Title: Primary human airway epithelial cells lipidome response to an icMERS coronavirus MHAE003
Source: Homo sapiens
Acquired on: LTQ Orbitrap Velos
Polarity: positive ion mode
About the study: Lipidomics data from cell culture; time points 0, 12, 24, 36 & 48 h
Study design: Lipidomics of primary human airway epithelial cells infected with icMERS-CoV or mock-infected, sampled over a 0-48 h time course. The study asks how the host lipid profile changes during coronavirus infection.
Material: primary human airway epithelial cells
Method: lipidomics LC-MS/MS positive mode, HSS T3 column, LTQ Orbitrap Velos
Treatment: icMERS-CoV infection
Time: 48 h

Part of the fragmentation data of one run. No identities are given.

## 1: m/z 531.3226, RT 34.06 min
data:
- [475.4458, 100]
- [419.3731, 8]
- [476.4494, 2]
- [513.5919, 2]
- [516.5623, 1]

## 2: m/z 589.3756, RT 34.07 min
data:
- [530.4299, 100]
- [477.3765, 94]
- [526.3990, 80]
- [435.3796, 74]
- [531.4336, 40]
- [504.4355, 29]
- [589.3702, 27]
- [123.1157, 22]
- [140.1438, 20]
- [574.4787, 20]
- [529.4624, 18]
- [106.9291, 14]
- [285.7072, 14]
- [511.8373, 13]

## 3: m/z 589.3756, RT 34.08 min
data:
- [571.6738, 100]
- [477.5697, 43]
- [529.3804, 38]
- [530.5880, 38]
- [531.6814, 34]
- [526.6879, 33]
- [544.6716, 32]
- [533.6373, 22]
- [570.9489, 21]
- [504.5564, 17]
- [545.7032, 15]
- [553.6072, 11]
- [476.6907, 11]
- [473.6679, 10]

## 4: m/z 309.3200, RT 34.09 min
data:
- [193.2108, 100]
- [141.1120, 92]
- [153.1153, 39]
- [203.1621, 37]
- [263.2736, 35]
- [165.9068, 27]
- [208.2015, 20]
- [218.8263, 14]

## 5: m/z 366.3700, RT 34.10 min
data:
- [255.1740, 100]
- [269.2186, 69]
- [212.9627, 60]
- [283.3169, 50]
- [114.1244, 40]
- [127.9289, 37]

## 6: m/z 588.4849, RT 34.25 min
data:
- [543.6241, 100]
- [530.6432, 66]
- [570.6346, 46]
- [571.6268, 17]
- [532.3670, 14]
- [569.6750, 10]
- [476.4600, 9]
- [553.6260, 8]
- [527.9758, 8]
- [528.6798, 8]
- [525.6000, 7]
- [475.5652, 7]
- [514.5938, 6]
- [507.4957, 6]

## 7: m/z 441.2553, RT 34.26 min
data:
- [385.3651, 100]
- [395.4677, 31]
- [423.5157, 15]
- [386.0707, 7]
- [329.3277, 5]
- [422.6553, 4]
- [315.3016, 4]
- [367.3552, 3]
- [355.3956, 3]
- [311.2018, 3]
- [233.2686, 2]
- [381.4478, 2]
- [357.4291, 2]
- [297.2014, 2]

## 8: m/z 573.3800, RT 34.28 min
data:
- [555.5349, 100]
- [517.4425, 28]
- [554.7059, 15]
- [531.5925, 10]
- [515.4940, 7]
- [556.4877, 6]
- [516.4952, 5]
- [530.7838, 3]
- [513.4911, 3]
- [509.4442, 3]
- [537.6501, 3]
- [512.7372, 3]
- [527.6790, 3]
- [460.5654, 3]

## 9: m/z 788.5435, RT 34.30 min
data:
- [603.7214, 100]
- [770.7367, 89]
- [184.0989, 22]
- [754.7748, 22]
- [752.7377, 9]
- [675.8297, 8]
- [676.7770, 6]
- [771.7947, 6]
- [634.6831, 4]
- [647.8148, 4]
- [674.6987, 3]
- [185.0958, 3]
- [728.7668, 2]
- [711.6891, 2]

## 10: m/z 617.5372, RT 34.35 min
data:
- [530.5916, 100]
- [599.6339, 58]
- [559.5967, 15]
- [561.3832, 11]
- [475.3994, 11]
- [505.5426, 9]
- [572.7037, 8]
- [600.4816, 8]
- [581.5856, 7]
- [419.3979, 6]
- [557.5765, 5]
- [571.5648, 4]
- [518.4979, 4]
- [545.6727, 4]

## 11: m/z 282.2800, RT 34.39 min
data:
- [264.3223, 100]
- [222.2435, 36]
- [225.2609, 17]
- [124.1564, 10]
- [208.2283, 8]
- [177.2051, 8]
- [240.2365, 8]
- [238.1984, 6]
- [248.2400, 6]
- [126.0733, 5]
- [140.1671, 5]
- [125.1532, 5]
- [223.2468, 4]
- [266.2283, 4]

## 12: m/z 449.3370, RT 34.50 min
data:
- [393.3613, 100]
- [413.6918, 63]
- [421.6649, 42]
- [430.6555, 38]
- [337.6757, 21]
- [405.6937, 20]
- [402.6825, 16]
- [433.4989, 16]
- [419.6990, 12]
- [221.2645, 12]
- [235.7302, 10]
- [414.6844, 9]
- [253.3186, 9]

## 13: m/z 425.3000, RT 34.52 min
data:
- [369.3313, 100]
- [407.4923, 28]
- [99.0580, 21]
- [341.3326, 18]
- [141.1135, 13]
- [140.1478, 13]
- [155.1705, 12]
- [156.1743, 10]
- [100.1048, 8]
- [313.2716, 7]
- [397.2994, 5]
- [219.2334, 5]
- [233.2690, 4]
- [325.3646, 3]

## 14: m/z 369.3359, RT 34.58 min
data:
- [243.3056, 100]
- [149.1329, 29]
- [352.3756, 20]
- [337.6894, 5]
- [268.1923, 4]
- [286.1126, 3]
- [149.9269, 3]
- [201.1962, 3]
- [314.3275, 2]
- [295.3016, 2]
- [211.2479, 2]
- [250.7357, 2]

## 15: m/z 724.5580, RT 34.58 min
data:
- [630.5284, 100]
- [195.0360, 21]
- [184.0731, 18]
- [518.4023, 16]
- [626.5181, 4]
- [604.5257, 4]
- [227.1992, 3]
- [116.9675, 3]
- [255.2307, 3]
- [164.0085, 3]
- [116.0853, 3]
- [255.1250, 3]
- [682.7786, 3]
- [646.8369, 3]

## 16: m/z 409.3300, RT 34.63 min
data:
- [353.3782, 100]
- [390.4770, 9]
- [123.0880, 7]
- [354.2843, 2]
- [349.4200, 2]
- [137.0942, 2]
- [185.2245, 1]
- [151.1795, 1]
- [205.2072, 1]
- [139.1211, 1]
- [109.0862, 1]
- [381.4547, 1]
- [179.2166, 1]
- [311.2764, 1]

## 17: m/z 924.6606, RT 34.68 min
data:
- [227.2442, 100]
- [907.8854, 20]
- [227.9469, 14]
- [487.5094, 5]
- [907.0851, 4]
- [531.6082, 3]
- [359.3535, 2]
- [271.3350, 2]
- [725.7644, 2]
- [664.8934, 1]
- [381.4290, 1]
- [681.7338, 1]

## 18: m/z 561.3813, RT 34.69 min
data:
- [543.6586, 100]
- [516.5912, 34]
- [501.7142, 23]
- [542.6634, 18]
- [525.7425, 16]
- [544.6292, 14]
- [503.7199, 13]
- [503.0618, 10]
- [517.7054, 9]
- [473.5398, 8]
- [529.6390, 6]
- [500.7751, 6]
- [526.5864, 5]
- [487.6998, 5]

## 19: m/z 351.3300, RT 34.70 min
data:
- [207.2636, 100]
- [334.0363, 80]
- [281.3013, 70]
- [295.3684, 63]
- [225.2443, 62]
- [211.2408, 55]
- [197.2499, 49]
- [151.1703, 46]
- [235.2846, 44]
- [137.1303, 39]
- [183.2174, 38]
- [109.1456, 37]
- [277.3405, 29]
- [169.1924, 23]

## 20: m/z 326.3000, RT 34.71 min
data:
- [249.2797, 100]
- [137.1795, 30]
- [309.3216, 24]
- [281.3508, 23]
- [88.1052, 18]
- [151.1906, 18]
- [285.0793, 16]
- [167.1425, 15]
- [125.0408, 15]
- [109.1499, 14]
- [154.9998, 9]
- [139.1376, 8]
- [138.0898, 6]
- [229.0246, 5]

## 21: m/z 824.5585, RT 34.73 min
data:
- [184.0730, 100]
- [683.5212, 32]
- [639.4937, 27]
- [207.9974, 12]
- [701.5304, 8]
- [665.5074, 8]
- [781.5010, 7]
- [763.4987, 4]
- [124.9992, 3]
- [641.5123, 3]
- [341.3038, 3]
- [286.9896, 3]
- [411.2045, 2]
- [321.8179, 2]

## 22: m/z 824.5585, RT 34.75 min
data:
- [639.6753, 100]
- [806.8048, 63]
- [765.8064, 35]
- [683.7991, 23]
- [701.8522, 18]
- [781.6805, 17]
- [765.0851, 13]
- [737.7776, 13]
- [788.7107, 12]
- [621.7488, 11]
- [807.7476, 8]
- [780.8015, 8]
- [766.9479, 7]
- [612.0135, 7]

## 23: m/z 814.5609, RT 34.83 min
data:
- [796.7566, 100]
- [629.7694, 88]
- [700.6964, 44]
- [184.1074, 34]
- [780.8544, 18]
- [755.8854, 17]
- [673.8173, 15]
- [778.7206, 12]
- [702.7529, 10]
- [729.8010, 8]
- [790.1675, 7]
- [737.6949, 7]
- [797.7209, 7]
- [771.7531, 6]

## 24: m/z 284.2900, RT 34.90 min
data:
- [239.2804, 100]
- [242.2730, 88]
- [228.2636, 48]
- [227.1463, 42]
- [177.1896, 37]
- [223.1646, 36]
- [226.2393, 36]
- [125.1362, 35]
- [200.1782, 32]
- [256.3135, 27]
- [171.1299, 20]
- [99.0707, 19]
- [269.3304, 18]
- [187.1827, 18]

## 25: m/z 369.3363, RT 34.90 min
data:
- [353.4370, 100]
- [259.2552, 76]
- [329.2652, 39]
- [241.2049, 22]
- [129.0450, 22]
- [147.1104, 16]
- [315.2989, 6]
- [354.3482, 6]
- [111.0161, 5]
- [203.2599, 4]
- [334.3805, 3]
- [340.7600, 3]
- [231.2749, 3]
- [245.2940, 2]

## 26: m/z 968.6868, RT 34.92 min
data:
- [227.2003, 100]
- [283.2631, 22]
- [171.1378, 21]
- [111.0440, 3]
- [255.2312, 2]
- [199.1690, 2]

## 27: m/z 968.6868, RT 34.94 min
data:
- [951.8883, 100]
- [950.7795, 54]
- [704.9169, 18]
- [883.9287, 15]
- [910.8608, 14]
- [855.9546, 14]
- [856.9526, 14]
- [228.2169, 14]
- [482.6862, 14]
- [881.8014, 12]
- [806.8232, 12]
- [769.7621, 9]
- [883.2158, 8]
- [284.2120, 8]

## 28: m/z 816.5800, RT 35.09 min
data:
- [702.7214, 100]
- [798.8273, 84]
- [631.7914, 63]
- [757.7993, 19]
- [184.1836, 15]
- [704.8029, 13]
- [782.8068, 12]
- [799.8134, 12]
- [675.8217, 12]
- [662.7175, 8]
- [780.8959, 6]
- [492.8064, 5]
- [773.7850, 4]
- [474.7033, 3]

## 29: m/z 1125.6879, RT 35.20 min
data:
- [1067.9513, 100]
- [1108.0897, 93]
- [1088.0933, 51]
- [1014.1069, 46]
- [945.9174, 41]
- [963.7518, 36]
- [761.7709, 34]
- [532.6096, 30]
- [704.4651, 30]
- [931.6987, 29]
- [984.2623, 29]
- [1053.6449, 29]
- [1117.0797, 28]
- [1038.7247, 28]

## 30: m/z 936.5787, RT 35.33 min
data:
- [919.0919, 100]
- [918.2592, 59]
- [672.8419, 58]
- [851.7117, 53]
- [823.9526, 53]
- [849.8103, 49]
- [911.9757, 48]
- [796.8542, 46]
- [877.7549, 40]
- [834.9165, 37]
- [900.8529, 37]
- [822.7786, 34]
- [816.6820, 31]
- [578.7057, 30]

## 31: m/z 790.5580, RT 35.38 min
data:
- [605.7148, 100]
- [772.7798, 35]
- [756.7892, 19]
- [606.3951, 5]
- [184.1402, 4]
- [773.8914, 2]
- [754.8087, 2]
- [677.8075, 1]
- [771.7772, 1]
- [649.7579, 1]
- [756.1794, 1]

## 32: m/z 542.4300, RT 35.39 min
data:
- [542.4307, 100]
- [341.3240, 86]
- [342.3270, 50]
- [340.3210, 43]
- [123.1168, 40]
- [124.1201, 18]
- [301.2931, 7]
- [284.2663, 7]
- [300.2892, 4]
- [367.3398, 4]
- [283.2623, 4]
- [368.3436, 2]
- [302.2961, 2]
- [241.1431, 2]

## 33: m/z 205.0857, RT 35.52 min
data:
- [187.2325, 100]
- [135.1279, 82]
- [163.1435, 73]
- [177.2195, 18]
- [107.1245, 15]
- [147.1329, 12]
- [121.1204, 10]
- [122.1329, 9]
- [149.9621, 9]
- [173.1844, 7]

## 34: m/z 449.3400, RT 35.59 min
data:
- [393.3863, 100]
- [413.4958, 95]
- [391.4688, 67]
- [421.5166, 55]
- [432.5298, 48]
- [123.1668, 45]
- [109.1174, 27]
- [375.4141, 26]
- [417.4673, 24]
- [390.4640, 22]
- [404.4778, 22]
- [279.3512, 21]
- [177.2179, 18]
- [379.0999, 17]

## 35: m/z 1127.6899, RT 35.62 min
data:
- [1109.7599, 100]
- [1082.0421, 49]
- [1083.8632, 48]
- [593.0413, 42]
- [965.8270, 40]
- [1015.9778, 30]
- [943.0110, 27]
- [989.9038, 26]
- [1074.7156, 24]
- [921.9615, 23]
- [1085.2770, 23]
- [615.5531, 20]
- [572.3673, 20]
- [967.7712, 20]

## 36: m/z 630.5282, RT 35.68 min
data:
- [518.5524, 100]
- [517.5737, 18]
- [476.5637, 8]
- [475.5753, 7]
- [519.2614, 5]
- [432.4745, 5]
- [544.6157, 4]
- [431.4790, 4]
- [543.6368, 2]
- [615.5973, 2]
- [558.6600, 2]
- [488.5675, 2]
- [501.5674, 2]
- [364.4027, 1]

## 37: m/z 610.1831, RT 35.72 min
data:
- [355.0700, 100]
- [285.0098, 28]
- [221.0842, 25]
- [299.0618, 23]
- [239.0947, 19]
- [149.0449, 17]
- [281.0511, 11]
- [415.0364, 9]
- [418.9954, 9]
- [400.9847, 9]
- [167.0554, 6]
- [344.9761, 5]
- [140.1433, 4]
- [225.0428, 3]

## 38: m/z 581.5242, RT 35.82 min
data:
- [563.6187, 100]
- [564.6074, 92]
- [525.4706, 83]
- [521.5421, 40]
- [536.5790, 29]
- [523.6006, 28]
- [562.6589, 24]
- [493.5843, 21]
- [535.6658, 16]
- [505.6530, 16]
- [518.5956, 14]
- [546.6679, 14]
- [496.5120, 13]
- [507.7174, 12]

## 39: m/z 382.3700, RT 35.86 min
data:
- [327.2617, 100]
- [158.2029, 32]
- [116.1464, 24]
- [350.6662, 21]
- [298.3513, 19]
- [325.4059, 17]
- [181.1933, 13]
- [242.2517, 13]
- [295.3048, 12]
- [139.0585, 10]
- [125.1002, 9]

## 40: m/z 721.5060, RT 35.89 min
data:
- [703.7583, 100]
- [184.1456, 80]
- [661.5084, 60]
- [702.7158, 56]
- [663.7173, 45]
- [606.8433, 33]
- [577.8950, 27]
- [713.0968, 22]
- [633.8323, 22]
- [623.7452, 21]
- [704.6775, 21]
- [597.8922, 21]
- [609.7446, 20]
- [473.6811, 19]

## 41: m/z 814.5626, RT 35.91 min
data:
- [796.7631, 100]
- [629.7455, 71]
- [780.8687, 26]
- [695.6108, 25]
- [673.6895, 24]
- [184.0690, 19]
- [778.8491, 17]
- [755.6851, 15]
- [660.6757, 13]
- [700.7219, 9]
- [475.5639, 7]
- [655.6212, 6]
- [638.7113, 5]
- [702.8474, 5]

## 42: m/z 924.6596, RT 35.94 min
data:
- [227.2002, 100]
- [171.1377, 19]
- [283.2630, 19]
- [111.0440, 3]
- [286.9898, 1]
- [255.2313, 1]

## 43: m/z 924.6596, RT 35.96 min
data:
- [227.2586, 100]
- [907.9553, 19]
- [906.8696, 8]
- [664.7568, 7]
- [890.9019, 5]
- [865.8955, 5]
- [660.7983, 5]
- [866.8813, 4]
- [839.9165, 3]
- [665.7286, 3]
- [543.5800, 2]
- [228.0543, 2]
- [812.9127, 2]
- [663.7793, 1]

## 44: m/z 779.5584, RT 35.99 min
data:
- [184.0730, 100]
- [116.1069, 40]
- [185.0769, 10]
- [117.1107, 9]
- [581.3652, 7]
- [724.6802, 7]
- [233.2807, 7]
- [196.8804, 6]
- [161.1838, 6]
- [286.9892, 6]
- [644.9018, 6]
- [613.1282, 6]
- [117.0922, 6]
- [524.0803, 6]

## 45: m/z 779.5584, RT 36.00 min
data:
- [761.7109, 100]
- [594.6885, 34]
- [664.7638, 26]
- [638.7601, 25]
- [681.7500, 25]
- [719.8820, 25]
- [655.7819, 23]
- [719.1377, 22]
- [762.7487, 21]
- [721.7018, 20]
- [576.7787, 20]
- [184.1239, 20]
- [760.8707, 20]
- [656.7317, 16]

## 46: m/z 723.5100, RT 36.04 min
data:
- [629.6942, 100]
- [625.7386, 61]
- [705.8138, 44]
- [705.1842, 34]
- [706.7439, 32]
- [664.7333, 30]
- [599.7921, 26]
- [663.6947, 24]
- [665.7031, 20]
- [603.7484, 19]
- [666.8705, 12]
- [624.7546, 10]
- [662.7827, 9]
- [531.6536, 9]

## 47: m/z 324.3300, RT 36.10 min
data:
- [268.3148, 100]
- [254.3202, 80]
- [255.1479, 42]
- [212.2652, 40]
- [306.2204, 36]
- [193.2107, 13]
- [209.2438, 10]
- [227.1617, 10]
- [225.2498, 7]
- [167.1425, 5]
- [302.8575, 4]
- [305.3672, 4]
- [83.1188, 3]
- [251.2989, 3]

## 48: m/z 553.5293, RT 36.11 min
data:
- [497.4538, 100]
- [535.6381, 63]
- [536.6891, 28]
- [493.5972, 23]
- [496.4858, 22]
- [534.9468, 16]
- [495.5955, 12]
- [508.5702, 10]
- [441.4484, 9]
- [317.3945, 6]
- [521.6629, 6]
- [509.5013, 5]
- [477.5248, 5]
- [490.5772, 5]

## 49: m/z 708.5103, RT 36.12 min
data:
- [551.3281, 100]
- [495.2653, 59]
- [184.0732, 59]
- [607.3903, 40]
- [439.2032, 13]
- [185.0769, 3]
- [663.4496, 2]
- [124.9995, 1]

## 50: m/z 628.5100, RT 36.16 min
data:
- [475.5280, 100]
- [517.6584, 80]
- [431.4691, 54]
- [543.6096, 45]
- [613.6129, 43]
- [610.8119, 24]
- [516.7143, 16]
- [614.7493, 16]
- [487.5963, 14]
- [557.6675, 11]
- [573.6739, 9]
- [556.5635, 9]
- [542.6498, 8]
- [611.7870, 8]

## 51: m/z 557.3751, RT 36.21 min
data:
- [501.3129, 100]
- [445.2504, 87]
- [557.3757, 34]
- [295.1461, 16]
- [389.1882, 6]
- [239.0832, 2]
- [445.3643, 2]
- [403.3541, 2]
- [444.3459, 2]
- [351.2085, 1]
- [501.4296, 1]

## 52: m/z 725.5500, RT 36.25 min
data:
- [629.5212, 100]
- [631.5270, 49]
- [517.3985, 13]
- [542.4932, 8]
- [630.5259, 6]
- [651.4406, 5]
- [518.3843, 5]
- [275.9613, 4]
- [243.7962, 4]
- [159.1271, 4]
- [383.2011, 4]
- [387.2970, 3]
- [250.8809, 3]

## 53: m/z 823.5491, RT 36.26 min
data:
- [805.7275, 100]
- [764.8378, 71]
- [780.5746, 43]
- [763.8364, 35]
- [638.7714, 33]
- [736.6545, 21]
- [806.8081, 20]
- [787.6552, 20]
- [629.5977, 20]
- [682.7028, 18]
- [765.6793, 16]
- [711.7806, 14]
- [700.1024, 12]
- [738.7200, 11]

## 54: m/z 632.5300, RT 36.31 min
data:
- [632.5328, 100]
- [520.4056, 11]
- [519.4033, 9]
- [433.3424, 4]
- [477.4050, 3]
- [546.4698, 3]
- [478.4077, 3]
- [432.3388, 2]
- [434.3442, 2]
- [518.3997, 2]
- [476.4018, 2]
- [617.5112, 1]
- [545.4670, 1]
- [464.3425, 1]

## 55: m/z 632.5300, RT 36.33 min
data:
- [519.5963, 100]
- [520.5764, 90]
- [518.6265, 30]
- [433.4993, 16]
- [546.6602, 13]
- [476.5813, 12]
- [545.6641, 12]
- [432.5309, 11]
- [434.5065, 9]
- [478.5708, 7]
- [489.6587, 6]
- [490.5910, 5]
- [544.7062, 4]
- [463.5189, 3]

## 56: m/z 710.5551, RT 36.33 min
data:
- [629.5214, 100]
- [553.3345, 50]
- [552.3326, 29]
- [497.2717, 24]
- [609.4004, 17]
- [496.2707, 16]
- [517.3995, 14]
- [184.0730, 12]
- [608.3937, 7]
- [110.0961, 4]
- [440.2032, 4]
- [495.2621, 4]
- [518.4006, 3]
- [441.2076, 3]

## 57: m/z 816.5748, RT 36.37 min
data:
- [798.7715, 100]
- [631.8040, 88]
- [782.8307, 67]
- [675.8065, 24]
- [799.9088, 16]
- [757.7847, 15]
- [184.2368, 15]
- [780.8341, 15]
- [702.7906, 10]
- [630.8185, 10]
- [685.6556, 6]
- [755.8330, 5]
- [764.6342, 5]
- [632.7386, 4]

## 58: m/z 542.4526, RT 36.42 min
data:
- [456.5588, 100]
- [499.5592, 50]
- [512.6263, 16]
- [486.5886, 15]
- [524.5784, 12]
- [413.4847, 9]
- [430.4914, 7]
- [387.4790, 6]
- [431.4795, 6]
- [441.5422, 6]
- [525.5154, 6]
- [415.4477, 5]
- [455.7129, 4]
- [471.5773, 3]

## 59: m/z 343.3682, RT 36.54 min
data:
- [259.3262, 100]
- [287.3506, 17]
- [189.2287, 5]
- [300.2292, 5]
- [283.2259, 4]
- [231.2305, 4]
- [269.2464, 3]
- [313.3884, 3]
- [273.2955, 3]
- [302.3699, 2]
- [243.1946, 2]
- [188.2343, 2]
- [323.7940, 2]
- [280.1960, 2]

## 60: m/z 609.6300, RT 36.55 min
data:
- [355.0698, 100]
- [497.2734, 31]
- [553.3463, 30]
- [140.1431, 27]
- [221.0843, 25]
- [496.2655, 21]
- [312.3248, 18]
- [441.2048, 16]
- [299.0605, 14]
- [281.0502, 10]
- [300.3138, 10]
- [440.2117, 10]
- [604.6431, 9]
- [149.0435, 9]

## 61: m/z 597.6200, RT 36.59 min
data:
- [579.5773, 100]
- [505.4543, 33]
- [489.4344, 32]
- [487.4624, 20]
- [580.6332, 11]
- [541.5843, 10]
- [475.4700, 10]
- [251.1543, 10]
- [341.3022, 8]
- [578.9432, 7]
- [383.4344, 4]
- [534.6655, 4]
- [539.6500, 4]
- [485.6508, 4]

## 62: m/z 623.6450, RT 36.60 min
data:
- [312.3259, 100]
- [511.2625, 17]
- [455.2003, 11]
- [313.3265, 6]
- [567.3179, 5]
- [563.4644, 5]
- [140.1429, 4]
- [407.6577, 4]
- [132.0363, 4]
- [191.8766, 4]
- [497.3683, 4]
- [277.8470, 4]
- [234.1915, 3]
- [584.9593, 3]

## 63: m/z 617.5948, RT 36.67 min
data:
- [599.6907, 100]
- [600.5730, 100]
- [561.4647, 83]
- [572.5140, 83]
- [505.5074, 77]
- [559.6069, 32]
- [283.3077, 31]
- [557.6641, 22]
- [581.9502, 14]
- [545.5331, 13]
- [199.1679, 13]
- [573.9521, 11]
- [284.2989, 11]
- [582.7125, 9]

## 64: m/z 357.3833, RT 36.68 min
data:
- [296.3298, 100]
- [185.2086, 71]
- [272.2955, 48]
- [213.2400, 47]
- [184.2055, 42]
- [212.2364, 34]
- [298.3097, 28]
- [340.3522, 28]
- [302.3326, 23]
- [339.3825, 22]
- [241.2707, 20]
- [196.9745, 15]
- [90.0736, 14]
- [118.8801, 12]

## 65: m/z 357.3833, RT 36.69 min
data:
- [299.2153, 100]
- [274.3057, 95]
- [322.7284, 78]
- [323.7564, 62]
- [218.9312, 55]
- [269.1437, 52]
- [351.0503, 49]
- [342.2397, 46]
- [159.0562, 43]
- [273.2093, 39]
- [228.2816, 34]
- [257.3046, 30]
- [233.2468, 30]

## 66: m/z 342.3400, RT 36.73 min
data:
- [342.3368, 100]
- [311.2942, 93]
- [298.3102, 23]
- [324.3259, 5]
- [312.3257, 3]
- [270.3148, 3]
- [313.3287, 2]
- [296.3308, 2]
- [300.2903, 2]
- [95.0856, 2]
- [97.1012, 1]
- [280.3006, 1]
- [272.2942, 1]
- [109.1009, 1]

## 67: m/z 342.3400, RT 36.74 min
data:
- [324.4029, 100]
- [312.2834, 19]
- [325.3657, 14]
- [299.2711, 7]
- [269.3346, 3]
- [307.3247, 2]
- [258.2868, 2]
- [306.3312, 2]
- [283.1831, 1]
- [244.2668, 1]
- [109.1449, 1]
- [100.1325, 1]
- [253.2136, 1]
- [193.2201, 1]

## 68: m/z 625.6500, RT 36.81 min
data:
- [565.6741, 100]
- [607.6506, 58]
- [569.5712, 50]
- [551.6285, 29]
- [493.6844, 17]
- [608.6380, 15]
- [567.6756, 13]
- [540.4691, 9]
- [579.7454, 8]
- [369.3192, 7]
- [617.0961, 6]
- [566.8529, 6]
- [535.6398, 6]
- [296.3140, 6]

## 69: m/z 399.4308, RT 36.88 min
data:
- [299.2752, 100]
- [255.3180, 30]
- [382.4569, 18]
- [299.9884, 17]
- [231.2407, 8]
- [342.8353, 7]
- [217.1007, 7]
- [129.0284, 5]
- [229.2911, 5]
- [311.3391, 4]
- [271.2799, 4]
- [368.6758, 4]
- [163.1791, 3]
- [237.0002, 3]

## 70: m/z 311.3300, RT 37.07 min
data:
- [213.1704, 100]
- [191.9956, 78]
- [222.9247, 74]
- [227.8554, 67]
- [99.0918, 57]
- [98.0928, 49]
- [191.0113, 40]
- [214.2607, 25]
- [183.9591, 17]
- [111.0442, 16]
- [110.0785, 15]
- [295.1791, 7]

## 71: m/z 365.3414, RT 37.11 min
data:
- [113.0598, 100]
- [109.1012, 86]
- [123.1169, 79]
- [365.3373, 69]
- [137.1324, 69]
- [95.0856, 54]
- [151.1480, 53]
- [137.0961, 38]
- [97.1013, 32]
- [123.0805, 31]
- [127.0753, 30]
- [155.1067, 29]
- [111.1169, 28]
- [141.0910, 28]

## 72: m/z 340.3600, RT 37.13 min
data:
- [322.3990, 100]
- [295.3274, 7]
- [226.2588, 6]
- [311.2011, 5]
- [243.0322, 4]
- [255.1013, 3]
- [238.2645, 3]
- [297.3527, 3]
- [308.3542, 2]
- [182.2261, 2]
- [116.1562, 2]
- [324.3906, 2]

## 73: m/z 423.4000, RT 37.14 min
data:
- [140.1161, 100]
- [367.3799, 29]
- [406.4467, 9]
- [377.4672, 6]
- [108.1241, 5]
- [363.3961, 4]
- [255.2615, 3]
- [137.1394, 3]
- [140.8163, 3]
- [123.1396, 2]
- [99.1324, 2]
- [339.3314, 2]
- [98.1171, 2]
- [155.1757, 2]

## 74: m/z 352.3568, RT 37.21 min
data:
- [239.2470, 100]
- [123.1548, 92]
- [269.3184, 85]
- [336.4128, 81]
- [167.0963, 75]
- [125.0986, 68]
- [297.3728, 66]
- [191.1952, 63]
- [241.2860, 61]
- [143.1460, 46]
- [165.1617, 46]
- [293.3401, 43]
- [295.3503, 41]
- [95.0848, 39]

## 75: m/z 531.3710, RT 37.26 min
data:
- [513.5894, 100]
- [475.4804, 14]
- [512.8350, 11]
- [457.5226, 9]
- [486.5764, 6]
- [514.7495, 4]
- [485.7056, 4]
- [474.6839, 3]
- [471.5701, 2]
- [496.5545, 1]
- [468.5542, 1]
- [472.6937, 1]
- [453.8371, 1]
- [446.5403, 1]

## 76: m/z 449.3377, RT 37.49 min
data:
- [413.6692, 100]
- [430.6902, 81]
- [432.5229, 73]
- [433.3956, 47]
- [327.3984, 46]
- [375.4474, 35]
- [403.6653, 34]
- [405.4970, 29]
- [337.4176, 23]
- [151.1620, 22]
- [235.2322, 20]
- [223.2683, 19]
- [263.2808, 19]
- [321.3682, 18]

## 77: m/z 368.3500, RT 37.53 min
data:
- [298.3492, 100]
- [242.3018, 57]
- [282.7228, 53]
- [353.4303, 53]
- [99.1075, 42]
- [333.4062, 33]
- [109.0783, 32]
- [325.7972, 30]
- [326.8078, 29]
- [305.2310, 27]

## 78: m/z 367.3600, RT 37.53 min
data:
- [123.1484, 100]
- [111.1210, 65]
- [309.3749, 50]
- [181.2070, 48]
- [109.1231, 45]
- [332.3163, 27]
- [235.2405, 23]
- [139.0821, 22]

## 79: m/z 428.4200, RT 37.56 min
data:
- [300.3254, 100]
- [343.2575, 72]
- [326.3412, 46]
- [328.3579, 33]
- [217.1214, 31]
- [372.3836, 29]
- [286.2158, 26]
- [328.2314, 26]
- [218.1243, 22]
- [296.3319, 21]
- [410.3961, 19]
- [343.1297, 18]
- [410.4322, 18]
- [107.9666, 16]

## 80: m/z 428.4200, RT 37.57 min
data:
- [372.4544, 100]
- [411.4843, 78]
- [341.1747, 69]
- [319.0748, 62]
- [383.4610, 35]
- [270.2829, 33]
- [369.7079, 30]
- [269.3268, 27]
- [217.2428, 21]
- [382.6553, 19]
- [352.7026, 11]
- [209.1248, 10]
- [412.1010, 8]
- [396.4850, 7]

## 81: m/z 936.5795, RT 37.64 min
data:
- [918.7482, 100]
- [851.9637, 40]
- [919.8527, 30]
- [823.9602, 26]
- [848.8197, 25]
- [875.2896, 24]
- [673.8307, 23]
- [878.7919, 19]
- [849.8259, 19]
- [876.2999, 19]
- [887.9673, 18]
- [851.2203, 18]
- [751.7765, 15]
- [818.8064, 15]

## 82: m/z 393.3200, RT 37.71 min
data:
- [309.2575, 100]
- [253.1949, 30]
- [365.3202, 7]
- [109.1012, 5]
- [337.2520, 5]
- [123.1168, 5]
- [215.1789, 4]
- [201.1635, 4]
- [95.0855, 3]
- [351.3618, 3]
- [97.1012, 3]
- [335.3312, 2]
- [137.1323, 2]
- [251.1790, 2]

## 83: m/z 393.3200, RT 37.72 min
data:
- [309.3674, 100]
- [365.4319, 85]
- [376.4200, 15]
- [337.3704, 12]
- [281.3192, 5]
- [307.3750, 5]
- [310.1893, 4]
- [253.3207, 3]
- [225.1766, 2]
- [364.0549, 2]
- [123.1587, 1]
- [137.1361, 1]
- [207.2142, 1]

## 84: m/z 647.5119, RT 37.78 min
data:
- [184.1048, 100]
- [629.7037, 23]
- [591.4178, 8]
- [589.6764, 2]
- [630.7053, 2]
- [587.6527, 1]

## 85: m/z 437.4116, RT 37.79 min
data:
- [138.1526, 100]
- [419.5142, 64]
- [392.4202, 27]
- [153.1429, 23]
- [381.4088, 12]
- [420.4749, 8]
- [377.4494, 6]
- [359.4038, 3]
- [123.1507, 3]
- [323.2448, 2]
- [379.4628, 2]
- [319.3188, 2]
- [293.3181, 2]
- [363.6805, 2]

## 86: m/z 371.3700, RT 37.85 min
data:
- [329.1644, 100]
- [203.1847, 98]
- [352.6961, 43]
- [195.0681, 37]
- [259.2708, 32]
- [354.3902, 32]
- [311.3443, 19]
- [355.2612, 16]
- [287.3147, 10]
- [295.1158, 10]
- [147.0938, 10]
- [129.1240, 9]
- [241.2504, 8]
- [327.3899, 5]

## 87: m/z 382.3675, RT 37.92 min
data:
- [382.3718, 100]
- [364.3577, 20]
- [298.3108, 20]
- [352.3575, 10]
- [354.3727, 9]
- [323.3311, 6]
- [322.3470, 5]
- [97.1012, 4]
- [365.3414, 4]
- [109.1014, 4]
- [310.3102, 4]
- [95.0854, 4]
- [111.1169, 3]
- [282.3161, 3]

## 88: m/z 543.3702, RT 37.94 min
data:
- [487.4806, 100]
- [525.6170, 62]
- [498.5136, 57]
- [524.7102, 31]
- [526.4163, 19]
- [426.6784, 9]
- [479.6656, 8]
- [486.5449, 8]
- [431.3956, 6]
- [508.5934, 5]
- [507.7687, 5]
- [337.3066, 5]
- [496.5734, 4]
- [455.6845, 4]

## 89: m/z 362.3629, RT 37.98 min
data:
- [344.3933, 100]
- [345.3748, 73]
- [307.2643, 35]
- [327.3611, 19]
- [232.2314, 11]
- [277.2175, 11]
- [317.2613, 11]
- [123.1549, 9]
- [218.2304, 9]
- [316.3282, 8]
- [302.1103, 8]
- [149.9083, 7]
- [248.2009, 7]
- [137.1633, 7]

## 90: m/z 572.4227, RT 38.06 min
data:
- [554.7323, 100]
- [514.5435, 73]
- [485.5200, 47]
- [553.7520, 28]
- [555.6005, 22]
- [515.5552, 19]
- [516.5274, 19]
- [536.7508, 13]
- [509.3940, 12]
- [526.7853, 7]
- [537.6155, 6]
- [527.6313, 6]
- [513.6068, 6]
- [460.4854, 6]

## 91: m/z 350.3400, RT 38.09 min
data:
- [112.0840, 100]
- [210.2641, 13]
- [331.7976, 11]
- [182.2231, 10]
- [293.3676, 7]
- [295.1433, 6]
- [195.2167, 6]
- [154.0900, 5]
- [315.3308, 5]
- [225.0222, 4]
- [265.7159, 4]
- [136.1639, 3]
- [233.2940, 3]
- [125.1379, 3]
